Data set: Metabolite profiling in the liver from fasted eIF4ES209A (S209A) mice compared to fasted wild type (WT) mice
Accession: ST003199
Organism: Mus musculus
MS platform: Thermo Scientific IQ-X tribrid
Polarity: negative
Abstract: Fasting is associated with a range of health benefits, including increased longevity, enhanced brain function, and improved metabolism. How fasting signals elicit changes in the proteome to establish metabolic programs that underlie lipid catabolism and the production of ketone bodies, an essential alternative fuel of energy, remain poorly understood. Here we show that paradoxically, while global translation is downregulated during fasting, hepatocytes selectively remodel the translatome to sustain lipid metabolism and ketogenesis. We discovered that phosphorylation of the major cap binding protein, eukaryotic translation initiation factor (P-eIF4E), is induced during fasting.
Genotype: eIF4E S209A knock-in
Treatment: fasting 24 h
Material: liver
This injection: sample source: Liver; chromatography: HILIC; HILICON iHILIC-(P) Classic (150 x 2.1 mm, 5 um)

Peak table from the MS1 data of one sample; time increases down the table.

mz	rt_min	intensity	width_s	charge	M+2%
168.521	1.84	7.6e4	9	-	-
663.338	1.84	6.9e4	10	-	-
159.066	1.84	6.2e4	16	-	-
977.569	1.84	3.7e4	9	-	-
288.619	1.86	2.2e5	9	2	-
947.612	1.86	2.1e5	7	1	-
461.267	1.86	2.1e5	9	1	-
134.895	1.86	1.1e5	10	-	-
132.868	1.86	1.0e5	14	-	-
300.102	1.86	7.3e4	6	-	-
954.581	1.86	7.2e4	6	-	-
649.358	1.86	7.0e4	17	-	-
273.134	1.86	6.1e4	6	-	-
490.293	1.86	4.5e4	6	-	-
215.140	1.86	4.4e4	6	-	-
119.035	1.86	3.9e4	39	-	-
460.258	1.89	2.3e5	9	-	-
382.670	1.89	2.2e5	10	2	-
946.613	1.89	1.3e5	6	-	-
264.636	1.89	1.3e5	9	-	-
952.568	1.89	1.2e5	6	-	-
212.093	1.89	1.2e5	9	-	-
564.331	1.89	9.7e4	9	1	-
92.984	1.89	8.4e4	6	-	-
349.238	1.89	8.0e4	11	-	-
227.793	1.89	5.4e4	9	-	-
259.612	1.89	5.0e4	12	-	-
99.009	1.89	5.0e4	16	-	-
504.308	1.89	4.6e4	16	-	-
449.267	1.89	4.1e4	7	-	-
131.935	1.89	3.6e4	22	-	-
181.027	1.89	3.1e4	6	-	-
225.796	1.91	2.1e5	11	-	-
578.310	1.91	1.7e5	10	1	-
297.668	1.91	1.7e5	9	2	-
345.171	1.91	1.7e5	10	-	-
315.181	1.91	1.3e5	16	-	-
942.584	1.91	1.3e5	9	1	-
216.830	1.91	1.2e5	10	-	-
674.322	1.91	1.2e5	10	1	-
468.249	1.91	1.1e5	10	-	-
127.897	1.91	1.1e5	11	-	-
272.639	1.91	1.0e5	9	-	-
146.025	1.91	9.7e4	6	-	-
139.081	1.91	9.0e4	10	-	-
313.202	1.91	7.1e4	14	-	-
139.084	1.91	6.6e4	9	-	-
134.865	1.91	6.2e4	14	-	-
419.257	1.91	6.1e4	11	-	-
152.996	1.91	5.4e4	10	-	-
379.173	1.91	5.0e4	6	-	-
102.309	1.91	4.9e4	9	-	-
568.326	1.91	4.1e4	7	-	-
102.311	1.91	4.0e4	9	-	-
354.247	1.91	4.0e4	6	-	-
178.018	1.91	3.9e4	6	-	-
478.317	1.91	3.8e4	7	-	-
521.337	1.93	1.6e5	10	-	-
184.098	1.93	1.1e5	10	-	-
653.415	1.93	1.0e5	6	-	-
554.347	1.93	9.3e4	10	-	-
530.303	1.93	5.6e4	9	-	-
269.176	1.93	5.5e4	12	-	-
224.102	1.93	4.2e4	9	-	-
476.196	1.93	4.0e4	7	-	-
228.124	1.93	3.9e4	6	-	-
538.316	1.93	3.8e4	9	-	-
139.077	1.93	2.7e4	6	-	-
111.082	1.93	2.6e4	6	-	-
475.307	1.93	2.5e4	7	-	-
227.129	1.93	2.3e4	6	-	-
311.186	1.96	1.4e5	7	-	-
395.221	1.96	1.1e5	9	-	-
535.315	1.96	6.5e4	10	-	-
349.202	1.96	6.3e4	7	-	-
403.249	1.96	5.0e4	6	-	-
279.160	1.96	4.5e4	6	-	-
271.076	1.96	3.8e4	6	-	-
225.186	1.96	3.7e4	7	-	-
141.092	1.96	3.7e4	7	-	-
395.257	1.96	3.3e4	6	-	-
100.508	1.96	2.7e4	6	-	-
146.926	1.98	1.9e5	30	-	-
542.310	1.98	1.5e5	9	1	-
756.466	1.98	1.1e5	6	-	-
237.091	1.98	1.0e5	9	-	-
265.119	1.98	8.5e4	6	-	-
148.924	1.98	7.9e4	32	-	-
902.552	1.98	7.1e4	7	-	-
155.090	1.98	6.5e4	7	-	-
221.862	1.98	6.5e4	23	-	-
465.322	1.98	5.9e4	19	-	-
431.219	1.98	5.8e4	9	-	-
542.346	1.98	5.7e4	7	-	-
320.117	1.98	5.1e4	6	-	-
268.617	1.98	4.1e4	9	-	-
421.236	1.98	3.8e4	9	-	-
409.261	1.98	3.4e4	10	-	-
235.152	1.98	3.1e4	6	-	-
890.553	1.98	3.0e4	6	-	-
136.863	1.98	2.9e4	10	-	-
451.343	1.98	2.9e4	10	-	-
308.187	1.98	2.3e4	12	-	-
345.207	2.01	2.0e5	7	1	-
528.294	2.01	1.4e5	7	-	-
377.197	2.01	1.1e5	17	1	-
264.138	2.01	1.1e5	7	-	-
220.065	2.01	1.0e5	6	-	-
450.286	2.01	9.1e4	15	1	-
381.205	2.01	8.3e4	10	-	-
219.864	2.01	6.3e4	25	-	-
318.164	2.01	5.8e4	12	2	-
637.335	2.01	5.2e4	12	-	-
113.024	2.01	5.1e4	33	-	-
297.110	2.01	5.0e4	6	-	-
661.387	2.01	3.9e4	13	-	-
356.172	2.01	3.3e4	10	-	-
453.262	2.01	3.1e4	6	-	-
145.051	2.01	3.0e4	23	-	-
295.228	2.01	2.3e4	6	-	-
228.010	2.03	2.2e5	7	2	-
329.650	2.03	1.6e5	10	2	-
87.009	2.03	1.1e5	9	-	-
128.586	2.03	1.1e5	6	-	-
145.087	2.03	9.3e4	7	-	-
126.002	2.03	8.5e4	7	-	-
241.120	2.03	7.4e4	10	-	-
200.093	2.03	5.3e4	9	-	-
290.661	2.03	5.1e4	9	-	-
201.125	2.03	4.4e4	9	-	-
199.170	2.03	3.7e4	9	-	-
91.055	2.06	1.1e5	6	-	-
285.055	2.06	1.1e5	6	-	-
313.100	2.06	1.1e5	7	-	-
316.159	2.06	1.1e5	7	1	-
96.960	2.06	1.0e5	9	-	-
660.306	2.06	4.4e4	9	-	-
135.045	2.06	4.3e4	6	-	-
315.096	2.06	3.7e4	6	-	-
93.001	2.08	1.7e5	9	-	-
391.209	2.08	1.0e5	7	-	-
206.049	2.08	6.4e4	7	-	-
291.125	2.08	5.2e4	7	-	-
339.181	2.08	4.3e4	7	-	-
238.181	2.08	3.8e4	6	-	-
92.022	2.08	3.5e4	16	-	-
200.129	2.08	3.3e4	7	-	-
294.800	2.08	2.9e4	18	-	-
330.168	2.08	2.7e4	6	-	-
203.869	2.10	1.5e5	23	-	-
422.718	2.10	1.4e5	9	2	-
464.302	2.10	1.3e5	7	-	-
205.867	2.10	1.3e5	23	-	-
676.348	2.10	1.2e5	7	-	-
310.031	2.10	1.1e5	6	-	-
151.040	2.10	1.0e5	6	-	-
231.135	2.10	9.0e4	9	-	-
99.045	2.10	6.2e4	12	-	-
485.327	2.10	6.1e4	9	-	-
267.160	2.10	5.2e4	7	-	-
425.231	2.10	4.4e4	7	-	-
153.067	2.10	4.2e4	6	-	-
139.051	2.10	4.1e4	6	-	-
902.612	2.10	3.5e4	9	-	-
222.100	2.10	3.4e4	9	-	-
445.208	2.10	3.4e4	9	-	-
207.865	2.10	3.3e4	16	-	-
234.081	2.10	2.8e4	6	-	-
98.025	2.13	1.5e5	18	-	-
127.034	2.13	1.5e5	6	-	-
227.140	2.13	1.2e5	12	-	-
162.023	2.13	7.8e4	9	-	-
260.150	2.13	7.5e4	7	-	-
241.073	2.13	6.7e4	9	-	-
330.138	2.13	6.5e4	6	-	-
299.187	2.13	5.7e4	9	-	-
663.375	2.13	5.7e4	10	-	-
526.241	2.13	5.6e4	9	-	-
846.443	2.13	5.1e4	6	-	-
285.207	2.13	5.0e4	9	-	-
337.670	2.13	4.1e4	6	-	-
171.139	2.13	3.7e4	9	-	-
301.166	2.13	3.3e4	4	-	-
152.072	2.13	3.0e4	19	-	-
116.072	2.13	2.4e4	12	-	-
573.292	2.15	2.2e5	6	-	-
214.109	2.15	2.1e5	6	-	-
190.426	2.15	1.9e5	4	-	-
393.265	2.15	1.8e5	7	1	-
129.056	2.15	1.6e5	7	-	-
171.066	2.15	1.2e5	7	-	-
146.028	2.15	1.1e5	6	-	-
116.035	2.15	8.5e4	6	-	-
322.642	2.15	8.1e4	6	-	-
194.049	2.15	7.7e4	6	-	-
273.092	2.15	7.3e4	13	-	-
249.088	2.15	6.7e4	7	-	-
169.018	2.15	6.6e4	6	-	-
415.710	2.15	6.4e4	7	-	-
173.082	2.15	6.1e4	6	-	-
